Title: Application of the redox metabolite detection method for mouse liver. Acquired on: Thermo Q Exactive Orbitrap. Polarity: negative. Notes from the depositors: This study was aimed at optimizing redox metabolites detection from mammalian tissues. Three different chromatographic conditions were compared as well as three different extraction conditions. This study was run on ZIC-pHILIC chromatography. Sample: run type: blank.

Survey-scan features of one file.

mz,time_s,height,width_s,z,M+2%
247.170,316,2.0e4,12,-,-
313.931,316,2.0e4,5,-,-
96.970,316,1.7e4,12,-,-
188.093,316,1.6e4,6,-,-
355.188,316,1.4e4,11,-,-
112.040,317,2.2e4,38,-,-
101.981,317,2.0e4,38,-,-
153.997,317,2.0e4,38,-,-
166.044,317,1.7e4,9,-,-
119.050,317,1.6e4,18,-,-
259.955,317,1.5e4,23,-,-
136.017,317,1.5e4,14,-,-
225.150,317,1.5e4,15,-,-
221.118,317,1.5e4,9,-,-
137.987,317,1.3e4,17,-,-
153.056,317,1.2e4,6,-,-
94.984,319,2.2e4,6,-,-
166.015,319,1.8e4,9,-,-
162.093,319,1.8e4,6,-,-
250.153,319,1.6e4,3,-,-
213.150,319,1.5e4,12,-,-
275.935,319,1.4e4,20,-,-
168.050,319,1.3e4,11,-,-
313.079,319,1.2e4,18,-,-
251.202,319,1.1e4,5,-,-
225.025,320,1.2e4,17,-,-
72.970,320,1.2e4,6,-,-
130.993,322,2.1e4,12,-,-
163.077,322,1.9e4,59,-,-
197.155,322,1.7e4,26,-,-
165.092,322,1.6e4,8,-,-
123.045,322,1.6e4,14,-,-
126.093,322,1.4e4,24,-,-
239.129,322,1.3e4,21,-,-
409.167,322,1.3e4,20,-,-
236.125,322,1.2e4,35,-,-
167.072,322,1.2e4,9,-,-
221.155,323,2.2e4,6,-,-
105.056,323,2.1e4,35,-,-
123.009,323,1.9e4,26,-,-
113.097,325,1.8e4,51,-,-
139.015,325,1.3e4,14,-,-
143.035,326,2.2e4,47,-,-
109.041,326,2.0e4,24,-,-
125.024,326,1.9e4,60,-,-
273.917,326,1.5e4,18,-,-
173.046,326,1.3e4,8,-,-
235.134,326,1.3e4,6,-,-
305.249,326,1.3e4,11,-,-
236.979,326,1.3e4,6,-,-
123.056,328,1.8e4,11,-,-
212.075,328,1.8e4,30,-,-
151.051,328,1.6e4,11,-,-
168.050,328,1.5e4,8,-,-
438.866,328,1.3e4,8,-,-
466.853,328,1.2e4,7,-,-
187.061,329,2.1e4,56,-,-
194.906,329,2.0e4,12,-,-
206.163,329,1.7e4,8,-,-
247.170,329,1.6e4,8,-,-
197.118,329,1.5e4,8,-,-
223.077,329,1.3e4,11,-,-
125.900,329,1.2e4,6,-,-
290.029,329,1.1e4,6,-,-
165.997,331,2.2e4,78,-,-
149.061,331,2.2e4,48,-,-
167.058,331,1.9e4,54,-,-
96.970,331,1.8e4,6,-,-
130.087,331,1.8e4,24,-,-
381.374,331,1.3e4,8,-,-
227.165,331,1.2e4,7,-,-
132.868,332,2.1e4,24,-,-
464.991,332,1.9e4,9,-,-
119.050,332,1.3e4,8,-,-
279.907,332,1.3e4,12,-,-
139.040,332,1.2e4,14,-,-
180.034,334,2.3e4,44,-,-
156.954,334,2.0e4,15,-,-
125.900,334,1.5e4,6,-,-
236.079,334,1.4e4,5,-,-
248.973,334,1.3e4,11,-,-
153.056,334,1.2e4,15,-,-
154.015,335,1.7e4,15,-,-
372.067,335,1.7e4,23,-,-
182.989,335,1.6e4,39,-,-
295.264,335,1.5e4,5,-,-
186.115,337,1.5e4,35,-,-
167.108,337,1.5e4,8,-,-
377.983,337,1.5e4,6,-,-
259.932,337,1.4e4,24,-,-
225.150,337,1.2e4,11,-,-
227.129,338,2.3e4,6,-,-
179.056,338,2.0e4,15,-,-
141.056,338,2.0e4,12,-,-
358.881,338,2.0e4,8,-,-
166.066,338,1.9e4,6,-,-
321.896,338,1.9e4,6,-,-
116.934,338,1.7e4,15,-,-
197.155,338,1.5e4,9,-,-
361.888,338,1.5e4,12,-,-
179.072,338,1.3e4,8,-,-
241.057,338,1.3e4,8,-,-
126.020,338,1.3e4,12,-,-
183.968,338,1.2e4,9,-,-
241.181,338,1.1e4,8,-,-
78.967,338,1.1e4,6,-,-
180.989,340,2.2e4,14,-,-
201.077,340,1.8e4,9,-,-
88.049,340,1.5e4,8,-,-
442.835,340,1.5e4,6,-,-
373.064,340,1.2e4,17,-,-
221.082,340,1.2e4,8,-,-
123.045,341,2.3e4,15,-,-
313.079,341,1.9e4,12,-,-
96.970,341,1.6e4,11,-,-
166.044,341,1.6e4,32,-,-
321.174,341,1.3e4,15,-,-
102.064,341,1.2e4,6,-,-
169.135,341,1.2e4,11,-,-
394.851,341,1.2e4,6,-,-
159.973,341,1.1e4,14,-,-
170.997,343,2.0e4,14,-,-
313.175,343,1.7e4,8,-,-
108.022,343,1.6e4,8,-,-
206.163,343,1.5e4,24,-,-
526.820,343,1.5e4,6,-,-
166.051,343,1.5e4,51,-,-
421.227,344,1.5e4,15,-,-
242.176,346,1.7e4,11,-,-
292.192,346,1.5e4,15,-,-
137.987,346,1.4e4,27,-,-
197.155,346,1.4e4,9,-,-
291.161,346,1.3e4,6,-,-
295.265,346,1.2e4,5,-,-
108.046,346,1.2e4,14,-,-
295.207,346,1.2e4,5,-,-
153.992,346,1.2e4,15,-,-
431.031,346,1.1e4,5,-,-
130.087,347,2.0e4,41,-,-
167.071,347,1.9e4,18,-,-
153.056,347,1.5e4,6,-,-
438.867,347,1.3e4,9,-,-
236.079,347,1.2e4,9,-,-
380.863,349,1.9e4,9,-,-
275.169,349,1.6e4,4,-,-
236.096,349,1.6e4,12,-,-
163.004,349,1.4e4,6,-,-
173.046,349,1.3e4,6,-,-
381.374,350,1.9e4,6,-,-
123.009,350,1.9e4,29,-,-
249.171,350,1.8e4,8,-,-
297.280,350,1.7e4,9,-,-
280.207,350,1.6e4,21,-,-
154.015,350,1.6e4,17,-,-
359.892,350,1.5e4,12,-,-
241.057,350,1.5e4,6,-,-
85.004,350,1.5e4,17,-,-
125.900,350,1.4e4,17,-,-
353.216,350,1.3e4,11,-,-
156.953,350,1.3e4,12,-,-
225.025,350,1.3e4,6,-,-
482.349,350,1.2e4,5,-,-
130.051,350,1.2e4,9,-,-
183.968,350,1.2e4,8,-,-
227.165,350,1.1e4,5,-,-
153.997,352,2.2e4,35,-,-
522.323,352,1.4e4,8,-,-
123.020,352,1.3e4,23,-,-
215.093,352,1.1e4,6,-,-
291.160,352,1.1e4,6,-,-
115.004,353,2.2e4,41,-,-
348.883,353,1.8e4,12,-,-
74.994,353,1.5e4,36,-,-
179.072,353,1.3e4,6,-,-
183.139,355,1.9e4,9,-,-
94.030,355,1.8e4,27,-,-
240.059,355,1.7e4,6,-,-
167.058,355,1.7e4,23,-,-
97.030,355,1.6e4,23,-,-
315.058,355,1.4e4,11,-,-
211.145,355,1.4e4,11,-,-
123.045,356,1.7e4,14,-,-
166.066,356,1.3e4,9,-,-
236.125,356,1.2e4,9,-,-
213.150,356,1.2e4,9,-,-
277.217,356,1.2e4,6,-,-
297.917,358,2.1e4,10,-,-
173.118,358,2.0e4,12,-,-
166.015,358,1.6e4,11,-,-
381.232,358,1.5e4,8,-,-
236.979,358,1.5e4,2,-,-
327.190,358,1.5e4,17,-,-
292.891,358,1.4e4,9,-,-
221.082,358,1.3e4,8,-,-
113.036,358,1.2e4,6,-,-
86.025,359,1.8e4,44,-,-
153.056,359,1.8e4,8,-,-
215.093,359,1.8e4,11,-,-
119.050,359,1.7e4,12,-,-
75.045,359,1.2e4,6,-,-
114.020,361,2.3e4,18,-,-
169.135,361,1.7e4,9,-,-
219.940,361,1.6e4,6,-,-
201.077,361,1.5e4,11,-,-
160.062,361,1.5e4,6,-,-
699.482,361,1.3e4,29,-,-
227.165,361,1.2e4,4,-,-
162.093,362,2.1e4,50,-,-
268.236,362,1.7e4,8,-,-
394.851,362,1.5e4,12,-,-
108.046,362,1.5e4,9,-,-
85.004,364,1.6e4,6,-,-
140.035,364,1.6e4,11,-,-
376.862,364,1.6e4,18,-,-
172.970,364,1.4e4,8,-,-
336.869,364,1.4e4,9,-,-
315.058,364,1.3e4,8,-,-
212.075,365,2.3e4,54,-,-
143.035,365,2.0e4,11,-,-
136.017,365,1.8e4,14,-,-
213.150,365,1.7e4,18,-,-
297.280,365,1.6e4,14,-,-
126.093,365,1.6e4,11,-,-
163.004,365,1.4e4,14,-,-
116.035,365,1.3e4,6,-,-
83.014,365,1.2e4,17,-,-
116.935,367,1.7e4,24,-,-
163.077,367,1.7e4,6,-,-
130.993,367,1.6e4,6,-,-
130.096,367,1.5e4,20,-,-
178.096,367,1.3e4,11,-,-
113.097,367,1.3e4,9,-,-
313.175,367,1.2e4,5,-,-
139.077,368,2.0e4,48,-,-
156.954,368,1.7e4,33,-,-
154.015,368,1.7e4,32,-,-
299.913,368,1.6e4,8,-,-
328.925,368,1.5e4,20,-,-
113.036,368,1.1e4,6,-,-
141.056,370,2.1e4,36,-,-
139.040,370,1.5e4,9,-,-
167.108,370,1.5e4,18,-,-
295.228,370,1.3e4,9,-,-
526.819,370,1.3e4,21,-,-
316.018,370,1.1e4,6,-,-
403.265,370,1.1e4,8,-,-
236.096,371,2.3e4,12,-,-
267.144,371,2.3e4,7,-,-
236.106,371,2.1e4,4,-,-
143.035,371,1.9e4,26,-,-
251.165,371,1.8e4,6,-,-
123.009,371,1.6e4,26,-,-
186.115,371,1.6e4,11,-,-
293.143,371,1.5e4,12,-,-
310.178,371,1.4e4,6,-,-
395.390,371,1.3e4,5,-,-
168.030,371,1.3e4,9,-,-
291.160,371,1.3e4,9,-,-
172.106,371,1.3e4,8,-,-
96.970,373,1.9e4,14,-,-
438.866,373,1.8e4,6,-,-
167.072,373,1.6e4,6,-,-
275.935,373,1.4e4,20,-,-
101.981,373,1.3e4,6,-,-
109.041,374,2.3e4,42,-,-
182.989,374,2.1e4,32,-,-
197.155,374,2.0e4,42,-,-
279.907,374,2.0e4,3,-,-
126.020,374,1.6e4,9,-,-
240.059,374,1.5e4,5,-,-
336.869,374,1.3e4,8,-,-
153.056,374,1.2e4,12,-,-
112.999,376,1.8e4,21,-,-
139.015,376,1.7e4,21,-,-
173.046,376,1.6e4,12,-,-
166.051,376,1.6e4,20,-,-
242.176,376,1.4e4,18,-,-
311.178,376,1.3e4,6,-,-
78.967,376,1.2e4,15,-,-
271.228,376,1.1e4,8,-,-
259.932,376,1.1e4,8,-,-
71.014,377,2.3e4,103,-,-
168.050,377,2.0e4,11,-,-
224.028,377,1.8e4,14,-,-
250.948,377,1.8e4,37,-,-
235.134,377,1.8e4,8,-,-
83.014,377,1.7e4,12,-,-
464.991,377,1.6e4,17,-,-
253.145,377,1.6e4,10,-,-
344.854,377,1.2e4,13,-,-
251.165,379,2.0e4,11,-,-
134.865,379,1.6e4,11,-,-
283.256,379,1.6e4,18,-,-
123.020,379,1.6e4,12,-,-
295.264,379,1.5e4,17,-,-
254.919,379,1.5e4,8,-,-
119.050,379,1.4e4,9,-,-
421.227,379,1.3e4,11,-,-
94.038,379,1.2e4,9,-,-
313.079,379,1.2e4,9,-,-
236.979,380,1.9e4,13,-,-
191.108,380,1.8e4,18,-,-
155.947,380,1.3e4,15,-,-
295.228,380,1.2e4,8,-,-
137.097,380,1.2e4,6,-,-
440.861,382,1.8e4,18,-,-
214.190,382,1.3e4,8,-,-
188.093,382,1.3e4,12,-,-
191.129,382,1.3e4,12,-,-
277.217,382,1.3e4,9,-,-
291.160,382,1.2e4,38,-,-
239.129,383,1.6e4,12,-,-
466.988,383,1.6e4,9,-,-
116.035,383,1.4e4,14,-,-
85.004,383,1.3e4,14,-,-
213.077,383,1.2e4,12,-,-
130.095,385,1.7e4,6,-,-
108.046,385,1.6e4,27,-,-
225.150,385,1.5e4,15,-,-
240.059,385,1.4e4,20,-,-
227.165,385,1.1e4,19,-,-
355.188,387,1.8e4,6,-,-
156.955,387,1.7e4,12,-,-
236.174,387,1.7e4,20,-,-
275.935,387,1.6e4,4,-,-
490.411,387,1.5e4,6,-,-
311.178,387,1.2e4,5,-,-
221.155,388,2.0e4,11,-,-
314.887,388,2.0e4,5,-,-
169.135,388,1.8e4,17,-,-
179.072,388,1.5e4,9,-,-
260.918,388,1.2e4,8,-,-
160.970,388,1.2e4,6,-,-
395.390,388,1.1e4,14,-,-
113.097,390,1.7e4,20,-,-
173.118,390,1.7e4,11,-,-
163.040,390,1.4e4,6,-,-
126.092,390,1.4e4,18,-,-
83.014,390,1.3e4,12,-,-
213.113,390,1.3e4,6,-,-
94.030,391,1.6e4,12,-,-
234.150,391,1.5e4,11,-,-
136.017,391,1.3e4,8,-,-
130.051,391,1.2e4,8,-,-
192.103,393,2.2e4,78,-,-
259.921,393,2.2e4,6,-,-
168.050,393,2.0e4,23,-,-
102.064,393,1.9e4,6,-,-
125.024,393,1.8e4,11,-,-
306.897,393,1.8e4,5,-,-
123.020,393,1.8e4,11,-,-
225.150,393,1.6e4,9,-,-
283.256,393,1.6e4,13,-,-
431.030,393,1.5e4,18,-,-
239.129,393,1.5e4,6,-,-
162.020,393,1.4e4,9,-,-
101.981,393,1.3e4,24,-,-
153.031,393,1.1e4,6,-,-
119.050,394,1.9e4,18,-,-
235.134,394,1.8e4,3,-,-
112.999,394,1.7e4,18,-,-
191.108,394,1.5e4,6,-,-
183.968,394,1.5e4,12,-,-
116.072,394,1.4e4,9,-,-
211.145,394,1.3e4,12,-,-
221.155,397,2.0e4,6,-,-
201.077,397,1.5e4,12,-,-
166.051,397,1.5e4,15,-,-
141.056,399,2.3e4,56,-,-
380.863,399,2.2e4,6,-,-
166.066,399,2.0e4,15,-,-
359.892,399,1.9e4,8,-,-
227.129,399,1.7e4,17,-,-
262.153,399,1.7e4,32,-,-
126.020,399,1.5e4,9,-,-
355.188,399,1.2e4,12,-,-
178.096,399,1.2e4,6,-,-
166.015,400,1.9e4,23,-,-
275.168,400,1.6e4,9,-,-
139.015,400,1.4e4,20,-,-
242.176,400,1.3e4,15,-,-
153.056,400,1.2e4,6,-,-
224.028,402,1.5e4,19,-,-
290.029,402,1.5e4,5,-,-
303.233,402,1.1e4,6,-,-
376.862,403,1.7e4,13,-,-
166.044,403,2.0e4,12,-,-
142.051,403,1.7e4,8,-,-
352.894,403,1.1e4,12,-,-
154.015,405,1.8e4,23,-,-
466.988,405,1.5e4,11,-,-
172.970,405,1.5e4,14,-,-
438.866,405,1.5e4,8,-,-
130.095,405,1.4e4,8,-,-
173.046,405,1.4e4,11,-,-
506.832,405,1.3e4,3,-,-
307.265,405,1.2e4,6,-,-
312.902,405,1.2e4,6,-,-
170.082,406,2.1e4,26,-,-
143.035,406,2.1e4,12,-,-
